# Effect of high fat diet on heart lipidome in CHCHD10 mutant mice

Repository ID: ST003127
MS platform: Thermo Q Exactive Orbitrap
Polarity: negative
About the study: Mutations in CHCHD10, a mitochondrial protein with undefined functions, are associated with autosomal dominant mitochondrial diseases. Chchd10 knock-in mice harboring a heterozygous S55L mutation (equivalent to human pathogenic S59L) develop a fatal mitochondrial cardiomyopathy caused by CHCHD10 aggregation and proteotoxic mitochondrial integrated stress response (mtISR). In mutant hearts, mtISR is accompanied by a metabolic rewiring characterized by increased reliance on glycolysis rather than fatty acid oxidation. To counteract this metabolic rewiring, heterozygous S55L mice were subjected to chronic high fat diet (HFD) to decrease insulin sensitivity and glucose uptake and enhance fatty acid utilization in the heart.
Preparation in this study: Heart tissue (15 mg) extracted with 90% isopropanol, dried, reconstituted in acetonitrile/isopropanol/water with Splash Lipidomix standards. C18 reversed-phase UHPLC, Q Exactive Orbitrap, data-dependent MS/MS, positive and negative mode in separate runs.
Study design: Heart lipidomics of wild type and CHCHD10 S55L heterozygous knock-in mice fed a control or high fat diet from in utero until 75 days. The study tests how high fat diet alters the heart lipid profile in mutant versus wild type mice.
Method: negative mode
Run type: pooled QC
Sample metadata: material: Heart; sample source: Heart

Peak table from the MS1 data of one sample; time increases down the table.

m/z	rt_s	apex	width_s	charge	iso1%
1081.584	466	3.5e5	12	-	-
1014.538	466	3.0e5	9	-	-
1484.988	466	2.1e5	8	1	132
599.209	466	1.9e5	9	-	-
1081.136	466	1.6e5	3	-	-
1464.924	466	8.9e5	8	1	65
621.237	466	5.8e5	9	1	52
283.263	466	5.1e5	8	-	-
1052.599	466	3.6e5	11	-	-
1480.892	466	3.1e5	7	-	-
582.237	466	3.0e5	9	-	-
480.031	466	2.7e5	9	-	-
543.305	466	2.1e5	6	-	-
658.189	466	1.6e5	6	-	-
1119.585	466	1.2e5	11	-	-
999.582	467	4.7e5	11	1	62
667.394	467	3.3e5	6	-	-
1045.578	467	3.1e5	9	-	-
544.279	467	1.5e5	8	-	-
1113.565	467	1.5e5	7	-	-
568.338	467	8.7e4	6	-	-
231.931	467	3.8e5	17	-	-
480.581	467	2.6e5	7	-	-
564.287	467	2.3e5	7	-	-
563.232	467	2.3e5	9	1	30
494.325	467	1.7e5	3	-	-
1063.556	467	1.5e5	7	-	-
610.267	468	6.2e5	13	-	-
1059.603	468	2.4e5	9	1	78
480.592	468	2.2e5	9	-	-
625.232	468	2.2e5	10	-	-
672.336	468	2.0e5	7	-	-
1496.858	468	1.5e5	9	-	-
1442.942	468	9.8e5	7	1	79
581.237	468	7.0e5	9	-	-
964.635	468	5.8e5	7	1	14
1486.907	468	3.7e5	11	1	78
1067.568	468	2.2e5	7	-	-
1015.542	468	1.8e5	7	-	-
578.240	468	1.8e5	6	-	-
